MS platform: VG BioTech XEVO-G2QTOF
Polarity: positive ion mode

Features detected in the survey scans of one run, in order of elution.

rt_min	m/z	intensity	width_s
7.33	158.982	1.4e2	3
7.33	190.953	1.4e2	3
7.33	228.268	2.3e2	3
7.33	224.167	2.0e2	3
7.33	158.000	1.7e2	1
7.33	142.123	1.3e2	11
7.33	102.036	1.3e2	2
7.34	130.049	1.5e2	2
7.34	135.116	1.4e2	3
7.34	184.986	3.1e2	5
7.34	169.977	2.4e2	3
7.35	163.039	2.5e2	3
7.35	111.521	2.4e2	9
7.35	90.507	2.4e2	1
7.35	183.139	1.3e2	2
7.35	204.136	1.2e2	1
7.35	188.956	2.0e2	3
7.35	223.985	1.8e2	5
7.35	171.140	1.8e2	5
7.35	156.989	1.7e2	4
7.36	499.241	1.4e2	1
7.36	251.198	1.8e2	2
7.36	184.981	2.4e2	1
7.36	199.168	1.8e2	3
7.36	169.086	1.8e2	2
7.36	131.533	1.7e2	2
7.36	128.951	1.6e2	2
7.36	190.959	1.6e2	3
7.36	283.171	1.3e2	2
7.37	293.185	2.5e2	5
7.37	253.216	1.7e2	3
7.37	295.224	1.4e2	9
7.37	527.246	3.1e2	4
7.38	284.612	2.8e2	3
7.38	471.280	2.6e2	2
7.38	158.000	1.7e2	5
7.38	223.988	2.1e2	5
7.38	186.982	1.4e2	3
7.39	305.127	2.1e2	1
7.39	182.983	1.2e2	2
7.40	163.035	1.5e2	2
7.41	112.521	1.4e2	9
7.41	312.203	1.2e2	2
7.42	245.079	2.5e2	5
7.42	186.954	1.6e2	4
7.42	91.504	1.6e2	5
7.42	163.148	1.5e2	2
7.43	153.128	2.5e2	5
7.43	148.059	1.6e2	5
7.43	265.158	1.4e2	4
7.44	261.049	2.6e2	6
7.44	223.097	2.3e2	5
7.44	199.174	1.6e2	4
7.47	156.992	1.5e2	6
7.47	131.533	1.3e2	4
7.47	151.034	1.2e2	4
7.48	130.050	1.4e2	5
7.48	195.988	1.2e2	4
7.49	163.038	2.6e2	4
7.49	580.317	1.9e2	5
7.49	169.086	1.5e2	6
7.50	139.988	2.9e2	2
7.50	251.195	1.8e2	5
7.50	387.185	1.5e2	3
7.50	213.184	1.2e2	4
7.51	149.932	1.9e2	5
7.52	281.248	1.5e2	1
7.52	251.202	2.4e2	1
7.52	267.191	1.8e2	1
7.52	185.153	1.7e2	2
7.52	158.003	1.3e2	3
7.52	142.125	1.3e2	2
7.52	211.167	1.2e2	2
7.53	158.965	2.4e2	1
7.53	497.268	2.4e2	1
7.53	293.212	1.3e2	3
7.54	188.959	1.6e2	10
7.54	112.519	2.0e2	1
7.54	111.520	2.7e2	4
7.54	141.983	1.8e2	2
7.54	181.156	1.2e2	1
7.55	110.019	2.8e2	4
7.55	130.966	1.8e2	10
7.55	160.097	1.7e2	2
7.55	186.981	1.5e2	5
7.55	113.016	2.1e2	5
7.55	199.174	1.2e2	2
7.56	498.277	2.8e2	3
7.57	153.127	2.4e2	5
7.57	169.976	1.8e2	2
7.57	156.990	1.7e2	1
7.57	496.265	1.4e2	2
7.57	154.991	1.2e2	2
7.57	496.275	2.4e2	2
7.57	128.951	1.9e2	2
7.58	163.040	2.2e2	7
7.58	186.975	1.7e2	1
7.58	224.165	1.9e2	4
7.58	158.956	2.7e2	1
7.59	102.033	1.5e2	3
7.59	225.180	1.2e2	2
7.59	158.965	2.5e2	1
7.59	147.931	1.8e2	4
7.59	295.225	1.2e2	2
7.60	269.210	1.9e2	4
7.60	580.319	1.4e2	2
7.60	195.991	1.3e2	3
7.60	281.243	1.2e2	4
7.60	177.055	1.2e2	1
7.60	139.987	3.6e2	5
7.60	327.134	1.3e2	3
7.60	169.981	1.2e2	3
7.60	130.050	1.9e2	7
7.60	171.138	1.7e2	5
7.60	251.207	1.2e2	6
7.61	498.272	1.4e2	3
7.61	148.061	1.4e2	2
7.61	184.985	4.0e2	9
7.61	128.951	1.2e2	2
7.64	90.508	3.4e2	3
7.64	113.017	2.1e2	2
7.64	171.148	1.9e2	2
7.64	154.992	1.9e2	3
7.64	131.533	1.8e2	3
7.64	94.045	1.3e2	2
7.64	213.188	1.3e2	2
7.64	130.005	1.2e2	3
7.64	158.002	1.7e2	5
7.64	307.164	1.2e2	4
7.64	165.984	1.2e2	2
7.65	186.979	2.0e2	4
7.65	169.977	1.6e2	6
7.66	112.521	1.8e2	4
7.66	223.991	1.4e2	2
7.66	163.038	2.6e2	6
7.66	186.956	1.6e2	4
7.66	179.143	1.2e2	2
7.66	142.121	1.4e2	4
7.66	179.110	1.3e2	1
7.67	251.200	2.3e2	2
7.67	188.955	1.7e2	3
7.68	281.248	1.6e2	2
7.68	149.986	1.5e2	2
7.68	131.532	1.9e2	1
7.68	497.263	1.4e2	6
7.68	182.958	1.2e2	2
7.68	251.196	1.4e2	3
7.68	148.061	1.3e2	3
7.68	163.151	1.2e2	2
7.69	130.966	1.2e2	4
7.69	297.240	2.0e2	2
7.69	223.987	1.6e2	3
7.69	185.149	1.3e2	1
7.70	173.169	1.3e2	3
7.70	139.985	2.6e2	3
7.70	139.993	1.2e2	4
7.72	199.170	2.0e2	3
7.72	147.931	1.8e2	2
7.72	186.957	1.4e2	3
7.73	184.980	2.2e2	3
7.73	251.206	3.5e2	2
7.73	148.059	2.4e2	2
7.73	171.144	1.2e2	2
7.74	141.980	1.3e2	3
7.74	251.195	1.8e2	1
7.74	254.153	1.2e2	1
7.75	269.207	1.9e2	3
7.75	142.121	1.4e2	3
7.75	161.129	1.4e2	2
7.76	469.249	1.4e2	4
7.76	433.238	2.5e2	3
7.76	195.992	1.4e2	1
7.76	223.993	1.2e2	3
7.76	111.521	2.9e2	2
7.76	113.017	2.4e2	2
7.76	91.504	1.9e2	5
7.76	130.048	1.4e2	4
7.77	130.966	1.4e2	1
7.77	149.930	1.3e2	3
7.78	190.952	1.5e2	3
7.78	90.505	2.9e2	11
7.78	188.957	1.6e2	2
7.78	153.127	1.3e2	5
7.81	141.981	1.4e2	4
7.81	147.930	1.3e2	4
7.81	281.246	2.3e2	4
7.81	110.019	3.0e2	6
7.81	224.162	1.5e2	1
7.81	307.169	1.2e2	4
7.82	199.171	2.1e2	2
7.82	128.951	1.7e2	8
7.82	158.003	1.3e2	5
7.83	295.220	1.9e2	1
7.83	163.038	1.8e2	6
7.83	449.113	1.2e2	1
7.84	224.168	1.8e2	2
7.84	149.930	1.3e2	2
7.85	156.991	1.7e2	4
7.85	281.248	2.4e2	2
7.85	251.204	1.5e2	2
7.86	186.983	2.5e2	7
7.86	213.183	1.9e2	2
7.86	197.151	1.5e2	2
7.86	224.165	2.4e2	1
7.86	110.022	1.7e2	3
7.86	171.144	1.3e2	2
7.87	181.159	2.0e2	3
7.87	141.985	1.5e2	2
7.87	169.978	1.9e2	4
7.87	318.304	1.4e2	3
7.87	139.992	2.2e2	2
7.87	197.154	1.6e2	1
7.88	112.518	1.6e2	8
7.89	91.506	1.6e2	1
7.89	147.931	1.5e2	3
7.89	325.178	1.2e2	1
7.90	281.242	1.3e2	1
7.90	307.173	1.3e2	3
7.90	186.979	1.5e2	2
7.90	279.232	1.5e2	2
7.91	90.502	2.9e2	2
7.91	142.121	1.7e2	3
7.91	269.212	2.8e2	6
7.91	153.131	1.6e2	2
7.91	227.203	1.3e2	2
7.92	111.520	3.0e2	8
7.92	281.246	2.5e2	7
7.92	110.020	2.4e2	1
7.92	163.039	1.9e2	5
7.92	169.979	1.4e2	1
7.92	224.166	1.8e2	2
7.92	149.933	1.6e2	2
7.92	171.139	1.3e2	3
7.93	251.203	1.5e2	2
7.93	130.047	1.4e2	4
7.93	286.188	1.9e2	1
7.93	489.294	1.7e2	1
7.94	454.273	3.0e2	3
7.94	123.081	2.6e2	1
7.94	511.226	1.8e2	1
7.94	125.093	1.8e2	3
7.94	170.089	1.6e2	5
7.94	265.158	1.5e2	4
7.94	142.126	1.2e2	3
7.94	941.555	2.5e2	3
7.94	190.954	1.7e2	4
7.94	514.324	1.6e2	3
7.94	618.342	1.3e2	4
7.94	178.991	1.2e2	2
7.94	510.220	1.2e2	6
7.95	123.078	2.5e2	4
7.97	517.333	3.1e2	4
7.97	111.523	2.9e2	4
7.97	130.050	1.9e2	5
7.97	199.167	1.8e2	4
7.97	125.099	1.8e2	4
7.97	275.606	1.8e2	3
7.97	169.977	1.3e2	4
7.97	417.239	1.2e2	5
7.98	454.261	2.5e2	4
7.99	213.182	1.6e2	4
7.99	435.246	1.5e2	3
7.99	131.534	1.4e2	6
7.99	113.018	2.3e2	4
7.99	281.253	2.2e2	4
7.99	148.059	1.9e2	6
7.99	91.503	1.6e2	4
7.99	188.957	1.3e2	6
7.99	128.954	1.3e2	2
8.00	102.037	1.3e2	5
8.00	112.519	2.4e2	2
8.00	267.172	3.7e2	2
8.00	139.986	3.3e2	6
8.00	90.505	3.0e2	7
8.00	163.035	2.7e2	2
8.01	293.210	1.3e2	1
8.02	199.165	1.9e2	2
8.02	141.984	1.9e2	2
8.02	163.039	2.1e2	8
8.02	209.192	1.3e2	1
8.03	269.205	2.2e2	2
8.03	90.508	1.7e2	2
8.03	297.240	2.2e2	3
8.03	186.958	1.7e2	2
8.03	186.985	1.3e2	1
8.04	223.986	2.5e2	2
8.04	147.935	1.4e2	3
8.04	140.996	1.2e2	6
8.04	113.018	2.3e2	2
8.04	281.248	3.2e2	3
8.05	167.143	1.3e2	2
8.06	165.982	1.4e2	1
8.06	128.950	1.6e2	2
8.07	281.244	3.6e2	3
8.07	195.993	1.4e2	5
8.07	269.208	1.6e2	2
8.07	142.122	1.5e2	4
8.07	111.117	1.3e2	5
8.07	130.966	1.2e2	2
8.07	147.930	1.6e2	5
8.08	113.015	1.9e2	3
8.08	131.531	1.4e2	3
8.08	186.957	1.2e2	3
8.09	156.991	2.1e2	2
8.09	186.978	1.8e2	2
8.09	169.975	1.4e2	2
8.10	160.098	1.3e2	1
8.10	169.980	1.2e2	4
8.10	169.086	1.8e2	3
8.11	111.518	2.0e2	1
8.11	195.996	1.4e2	5
8.12	158.965	1.8e2	4
8.14	110.020	3.5e2	6
8.14	156.994	1.2e2	2
8.14	128.950	1.2e2	3
8.15	213.186	1.8e2	2
8.15	190.958	1.6e2	3
8.15	419.260	1.6e2	3
8.15	297.243	1.4e2	5
8.16	437.258	2.5e2	2
8.16	498.328	1.6e2	2
8.16	169.081	1.4e2	1
8.16	227.201	1.3e2	4
8.16	153.128	2.4e2	1
8.16	149.930	1.9e2	2
8.16	94.045	1.5e2	1
8.16	182.964	1.5e2	11
8.16	435.251	2.1e2	4
8.17	283.170	2.8e2	2
8.17	514.311	2.5e2	2
8.17	171.149	1.8e2	7
8.17	169.088	1.6e2	3
8.17	186.979	2.0e2	2
8.17	140.995	1.8e2	2
8.19	130.049	2.5e2	3
8.19	486.287	2.3e2	3
8.19	131.532	2.1e2	2
8.19	233.189	1.4e2	2
8.20	112.518	2.4e2	1
8.20	102.034	1.6e2	1
8.20	91.503	1.9e2	4
8.20	435.260	2.1e2	3
8.20	151.037	1.2e2	2
8.21	223.991	1.7e2	2
8.21	149.932	1.4e2	1
8.21	325.237	2.3e2	3
8.21	188.957	1.9e2	5
8.21	148.063	1.2e2	2
8.22	279.230	3.5e2	1
8.22	295.228	1.4e2	1
8.22	130.962	1.3e2	2
8.22	213.187	1.3e2	1
8.23	128.950	1.6e2	3
8.23	99.512	1.5e2	2
8.23	153.124	1.2e2	2
8.24	267.177	1.4e2	1
8.24	149.929	1.2e2	5
8.24	171.143	1.5e2	5
8.25	151.034	1.2e2	2
8.25	111.521	3.6e2	2
8.26	223.989	1.7e2	3
8.26	297.240	1.3e2	3
8.26	139.989	3.0e2	2
8.26	91.505	1.4e2	3
8.27	171.103	1.2e2	3
8.27	171.099	2.4e2	2
8.27	149.933	1.6e2	1
8.27	511.240	1.6e2	2
8.28	163.041	2.0e2	4
8.28	190.957	1.6e2	2
8.28	211.171	1.8e2	2
8.28	267.175	1.3e2	2
8.28	128.951	1.2e2	5
8.29	251.198	1.8e2	2
8.29	285.182	1.8e2	2
8.29	142.118	1.5e2	1
8.29	91.500	1.3e2	1
8.29	188.959	1.3e2	3
8.29	128.107	1.2e2	5
8.29	148.060	2.0e2	4
8.29	297.246	1.6e2	3
8.29	142.126	1.2e2	5
8.30	110.020	3.4e2	4
8.30	227.200	1.6e2	5
8.30	147.930	1.4e2	4
8.32	158.958	3.0e2	3
8.32	199.172	2.6e2	3
8.32	281.256	2.2e2	4
8.32	111.116	1.5e2	6
8.32	141.980	1.4e2	5
8.32	140.994	1.3e2	3
8.33	102.033	1.7e2	1
8.33	227.203	1.2e2	4
8.34	279.233	2.3e2	3
8.34	158.962	3.1e2	2
8.34	251.164	1.3e2	2
8.34	169.973	1.3e2	2
8.35	163.039	3.0e2	6
8.35	153.127	1.9e2	4
8.35	342.296	1.6e2	2
